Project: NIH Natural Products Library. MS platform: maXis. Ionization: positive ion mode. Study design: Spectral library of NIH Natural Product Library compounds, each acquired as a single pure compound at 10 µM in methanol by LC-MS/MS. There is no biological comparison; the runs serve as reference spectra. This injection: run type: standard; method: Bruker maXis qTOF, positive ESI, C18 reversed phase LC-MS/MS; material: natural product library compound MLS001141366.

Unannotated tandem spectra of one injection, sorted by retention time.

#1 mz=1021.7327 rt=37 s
102.000:19
414.479:16
418.171:23
466.172:25
600.793:23
615.724:19
621.963:16
631.714:22
643.595:23
707.186:29
764.290:21
845.175:23
850.918:21
921.975:30
929.181:18
939.364:18
943.988:100
984.920:18

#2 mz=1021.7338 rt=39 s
101.006:42
218.088:19
390.875:5
399.245:30
492.375:5
573.676:32
630.714:24
675.662:27
738.611:43
797.895:24
831.925:46
834.671:23
889.981:32
890.041:18
943.999:100
944.997:52
945.982:22

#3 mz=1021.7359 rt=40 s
609.631:19
615.715:22
623.816:20
629.061:26
775.705:24
795.705:15
802.010:26
830.399:10
833.798:17
850.425:19
880.661:6
939.938:15
943.990:100
944.972:50
1008.969:13

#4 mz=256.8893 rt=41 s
101.950:34
119.930:44
134.954:100
134.980:46
136.927:20
150.951:35
152.962:22
156.971:39
178.804:5
178.943:53
180.985:33
200.917:43
201.931:37

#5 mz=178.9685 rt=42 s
101.005:100
108.493:11
118.009:54
118.496:44
124.973:52

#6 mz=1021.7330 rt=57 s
103.063:36
129.048:28
492.594:38
519.486:48
528.520:36
677.360:39
707.154:40
710.694:28
730.703:36
731.262:28
732.603:28
774.846:30
783.708:28
797.008:25
909.935:31
927.708:28
944.003:100
944.975:38

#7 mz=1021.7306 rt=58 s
319.091:5
695.784:9
702.114:14
711.665:30
757.818:15
759.648:17
760.092:9
780.769:25
787.613:19
811.054:36
904.462:12
943.993:100
944.963:14
945.008:17
946.037:22

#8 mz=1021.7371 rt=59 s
101.000:26
147.905:33
412.411:35
473.848:19
519.490:20
526.517:30
542.854:28
547.184:21
574.787:18
575.484:9
682.082:16
818.097:21
823.502:18
943.966:72
944.010:100
945.002:22
945.920:23
949.272:14

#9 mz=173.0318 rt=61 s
134.001:44
134.938:30
138.950:100
156.958:83

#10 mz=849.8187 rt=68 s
166.954:27
303.921:40
321.934:55
382.998:38
468.844:59
537.821:30
545.775:34
570.063:23
585.944:21
586.320:22
592.083:33
645.075:37
681.038:22
731.994:30
807.809:21
807.987:100
808.941:25
809.010:58

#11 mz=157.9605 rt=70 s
107.001:49
108.491:100
115.968:40
125.702:20

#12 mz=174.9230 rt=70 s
113.958:61
133.067:49
138.952:100
140.957:62
156.956:46
